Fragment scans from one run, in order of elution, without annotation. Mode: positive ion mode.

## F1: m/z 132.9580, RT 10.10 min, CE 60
Strong: 68.9820,86.9926,105.0032,119.0188 | Weak: 59.9303,91.0239,101.0082,123.0136

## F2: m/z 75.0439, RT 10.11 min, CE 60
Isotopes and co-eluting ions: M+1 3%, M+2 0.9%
Strong: 75.0440,75.0997

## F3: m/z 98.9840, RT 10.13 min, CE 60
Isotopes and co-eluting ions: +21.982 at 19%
Strong: 98.9841 | Weak: 62.9628,80.9734

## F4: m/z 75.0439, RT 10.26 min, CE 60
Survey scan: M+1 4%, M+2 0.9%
Strong: 75.0440,75.0996 | Weak: 75.0687

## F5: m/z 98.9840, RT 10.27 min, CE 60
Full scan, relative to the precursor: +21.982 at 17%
Strong: 98.9841 | Weak: 62.9630,80.9734

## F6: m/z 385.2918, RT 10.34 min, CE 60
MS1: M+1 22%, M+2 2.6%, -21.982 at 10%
Strong: 385.2921 | Weak: 56.9648,91.4468,96.3223,217.1039

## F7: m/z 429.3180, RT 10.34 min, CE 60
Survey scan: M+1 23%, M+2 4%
Strong: 429.3183 | Weak: 107.3287,311.2948

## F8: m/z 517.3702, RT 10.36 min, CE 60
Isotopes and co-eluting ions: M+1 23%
Strong: 517.3705 | Weak: 93.0368,304.9753

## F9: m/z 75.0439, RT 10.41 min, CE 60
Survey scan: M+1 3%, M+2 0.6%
Strong: 75.0440,75.0996

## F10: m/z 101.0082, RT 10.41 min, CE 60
Strong: 59.0492,69.0698

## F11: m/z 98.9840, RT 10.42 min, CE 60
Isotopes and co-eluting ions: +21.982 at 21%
Strong: 98.9841 | Weak: 62.9629,80.9735,81.0699

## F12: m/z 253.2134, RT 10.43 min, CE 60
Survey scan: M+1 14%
Strong: 62.9533,90.9767,119.0756,125.9571

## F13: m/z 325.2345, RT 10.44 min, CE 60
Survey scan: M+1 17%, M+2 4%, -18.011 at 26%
Strong: 56.9651,81.0696,84.9597,111.8701,325.2347

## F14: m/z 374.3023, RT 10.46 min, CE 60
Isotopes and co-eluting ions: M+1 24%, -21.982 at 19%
Strong: 374.3027 | Weak: 55.0560,56.9649,60.0807,60.9673,84.9596,90.9767,91.0542,146.8945,270.1336

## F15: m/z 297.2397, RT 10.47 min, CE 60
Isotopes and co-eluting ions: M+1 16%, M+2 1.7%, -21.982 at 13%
Strong: 297.2400 | Weak: 55.0544,56.9650,67.0542,69.0697,71.0853,81.0696,84.9596,93.0698,98.9752

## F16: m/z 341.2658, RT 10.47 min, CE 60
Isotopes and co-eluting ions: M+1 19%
Strong: 341.2661 | Weak: 90.9767,102.8721,306.0807,306.9740

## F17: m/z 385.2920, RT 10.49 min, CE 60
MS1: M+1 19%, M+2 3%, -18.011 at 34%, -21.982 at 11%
Strong: 385.2921 | Weak: 69.9793,79.0636,84.9596,264.7169,288.0697,294.1648,354.2500,360.4457,376.1865

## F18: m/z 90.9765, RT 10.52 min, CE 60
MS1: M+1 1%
Strong: 59.0492,62.9818,65.0388,90.9768

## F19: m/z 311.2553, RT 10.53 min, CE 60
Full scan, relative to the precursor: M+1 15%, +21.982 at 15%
Strong: 311.2555 | Weak: 55.0545,56.9649,65.0329,67.0540,79.0543,81.0698,81.1008,83.0850,84.9597,95.0855,95.9262,145.0769,191.9045

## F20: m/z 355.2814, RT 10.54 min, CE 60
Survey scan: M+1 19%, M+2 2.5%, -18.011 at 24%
Strong: 355.2816 | Weak: 88.8197,91.4475

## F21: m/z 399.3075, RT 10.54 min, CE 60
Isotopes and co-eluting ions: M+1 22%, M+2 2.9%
Strong: 399.3079 | Weak: 99.8261

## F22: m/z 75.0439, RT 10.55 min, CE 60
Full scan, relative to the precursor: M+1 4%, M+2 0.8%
Strong: 75.0440,75.0996

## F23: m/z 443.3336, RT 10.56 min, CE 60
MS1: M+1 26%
Strong: 443.3341 | Weak: 110.8325

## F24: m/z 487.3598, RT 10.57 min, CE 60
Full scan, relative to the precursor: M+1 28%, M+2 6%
Strong: 487.3601 | Weak: 121.8390,315.0344,429.7427

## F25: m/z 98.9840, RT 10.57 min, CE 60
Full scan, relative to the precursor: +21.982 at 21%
Strong: 98.9841 | Weak: 62.9630,80.9734

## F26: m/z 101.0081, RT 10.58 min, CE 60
Strong: 59.0492,69.0698

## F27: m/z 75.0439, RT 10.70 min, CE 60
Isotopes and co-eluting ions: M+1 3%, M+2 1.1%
Strong: 75.0440,75.0997

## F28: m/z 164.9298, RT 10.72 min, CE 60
Strong: 56.9423,68.9820,86.9926,104.9632,105.0032,119.0188,137.0294 | Weak: 62.9817,72.9370,74.9527,90.9475,91.0238,101.0082,118.9425,122.9737,123.0136,133.0344,136.9529,164.9297

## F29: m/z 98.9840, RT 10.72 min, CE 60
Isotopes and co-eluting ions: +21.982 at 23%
Strong: 98.9841 | Weak: 80.9735

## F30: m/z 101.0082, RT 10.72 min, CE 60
Strong: 59.0492,69.0698

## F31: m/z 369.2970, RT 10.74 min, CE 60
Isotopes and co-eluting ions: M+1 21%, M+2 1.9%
Strong: 369.2973 | Weak: 56.9649,92.3236,186.9117

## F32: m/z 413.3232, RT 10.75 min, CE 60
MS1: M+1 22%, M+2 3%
Strong: 413.3233 | Weak: 91.4495,103.3301

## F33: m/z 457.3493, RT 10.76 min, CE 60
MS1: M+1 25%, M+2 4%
Strong: 457.3496 | Weak: 50.9259,50.9279,73.1045,311.3490

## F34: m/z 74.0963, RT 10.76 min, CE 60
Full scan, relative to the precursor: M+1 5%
Strong: 74.0963 | Weak: 56.0577

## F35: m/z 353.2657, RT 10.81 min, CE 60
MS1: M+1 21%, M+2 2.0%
Strong: 353.2659 | Weak: 51.0685,90.9768,328.7140

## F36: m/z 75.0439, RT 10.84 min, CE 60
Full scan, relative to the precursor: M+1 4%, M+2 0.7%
Strong: 75.0440,75.0996

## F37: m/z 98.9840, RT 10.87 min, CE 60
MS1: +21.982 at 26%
Strong: 98.9841 | Weak: 62.9630,80.9734

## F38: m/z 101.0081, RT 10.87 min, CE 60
Strong: 59.0492,69.0698

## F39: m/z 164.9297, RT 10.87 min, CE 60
Strong: 56.9422,68.9820,86.9926,104.9632,105.0031,119.0188,137.0293 | Weak: 62.9816,72.9370,74.9526,90.9475,91.0238,101.0082,118.9424,122.9737,123.0136,133.0344,136.9529,164.9296

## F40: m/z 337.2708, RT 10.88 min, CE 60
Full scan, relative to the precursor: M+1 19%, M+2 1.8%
Strong: 60.0809,337.2706 | Weak: 89.0511,113.9334,209.0111

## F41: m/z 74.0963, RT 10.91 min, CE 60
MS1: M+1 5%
Strong: 74.0963 | Weak: 56.0577

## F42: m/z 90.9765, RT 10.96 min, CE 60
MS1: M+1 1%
Strong: 59.0493,59.9037,62.9816

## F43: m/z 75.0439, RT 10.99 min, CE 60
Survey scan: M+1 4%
Strong: 75.0440,75.0996

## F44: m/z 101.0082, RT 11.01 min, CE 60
Strong: 59.0492,69.0698

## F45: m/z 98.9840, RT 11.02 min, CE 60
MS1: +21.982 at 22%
Strong: 98.9841 | Weak: 62.9630,80.9734

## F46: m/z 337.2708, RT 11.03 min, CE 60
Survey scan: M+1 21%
Strong: 60.0808,337.2715 | Weak: 50.9313,56.9896,95.9002

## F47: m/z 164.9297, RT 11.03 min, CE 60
Strong: 56.9422,68.9820,86.9926,101.0082,104.9632,105.0032,119.0188,137.0293 | Weak: 62.9816,72.9370,90.9475,91.0238,118.9425,122.9737,123.0136,133.0343,164.9298

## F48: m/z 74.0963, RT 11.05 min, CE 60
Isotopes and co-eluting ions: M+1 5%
Strong: 74.0963 | Weak: 56.0577

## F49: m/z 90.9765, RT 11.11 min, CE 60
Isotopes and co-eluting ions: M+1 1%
Strong: 56.0316,59.0493,62.9819

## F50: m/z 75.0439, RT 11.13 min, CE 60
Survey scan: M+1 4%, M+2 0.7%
Strong: 75.0440,75.0997 | Weak: 74.9879,75.0689

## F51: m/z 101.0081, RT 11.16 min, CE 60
Strong: 59.0492,69.0698

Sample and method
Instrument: Thermo Q Exactive Orbitrap
Method: positive mode
Material: cytokinins mix
Run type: standard
Sample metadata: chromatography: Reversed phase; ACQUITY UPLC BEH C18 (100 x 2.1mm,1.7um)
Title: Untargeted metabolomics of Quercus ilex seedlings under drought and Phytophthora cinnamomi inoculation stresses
